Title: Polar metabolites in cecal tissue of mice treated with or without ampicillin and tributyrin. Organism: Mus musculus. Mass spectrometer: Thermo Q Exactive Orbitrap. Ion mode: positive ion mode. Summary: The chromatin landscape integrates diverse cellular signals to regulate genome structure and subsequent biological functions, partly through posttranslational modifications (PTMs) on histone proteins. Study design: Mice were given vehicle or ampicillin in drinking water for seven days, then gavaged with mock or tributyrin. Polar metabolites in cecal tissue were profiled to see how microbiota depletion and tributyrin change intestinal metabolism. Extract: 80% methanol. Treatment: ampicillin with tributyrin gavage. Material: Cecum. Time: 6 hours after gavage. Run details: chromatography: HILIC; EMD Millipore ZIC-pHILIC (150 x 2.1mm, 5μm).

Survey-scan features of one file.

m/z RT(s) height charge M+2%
178.071 882 9.1e4 - -
428.037 882 8.3e4 - -
113.107 882 6.1e4 - -
542.069 882 7.6e5 1 5
690.113 882 4.0e5 1 -
444.083 882 2.1e5 2 -
524.058 882 2.1e5 1 -
768.091 882 1.0e5 1 -
668.109 882 1.0e5 2 -
646.176 882 8.7e4 - -
649.106 882 7.1e4 1 -
218.150 883 2.9e5 - -
145.119 883 1.7e5 - -
280.139 883 1.3e5 - -
351.662 883 1.2e5 - -
248.161 883 1.1e5 - -
160.043 883 7.8e4 - -
107.047 883 7.1e4 - -
141.066 883 6.9e4 - -
246.061 883 5.7e4 - -
378.116 883 5.6e4 - -
319.041 883 5.6e4 - -
439.105 884 1.9e5 1 -
640.202 884 1.5e5 1 -
448.167 884 1.5e5 1 -
492.193 884 8.1e4 1 16
728.219 884 6.9e4 1 -
566.166 884 6.7e4 - -
510.087 884 6.0e4 2 -
133.097 885 3.5e5 - -
259.093 885 3.4e5 - -
130.098 885 3.1e5 - -
114.055 885 2.1e5 - -
260.053 885 1.2e5 - -
173.021 885 1.1e5 - -
391.159 885 1.0e5 - -
155.107 885 9.7e4 - -
235.634 885 8.0e4 - -
114.074 885 6.6e4 - -
426.048 885 6.4e4 - -
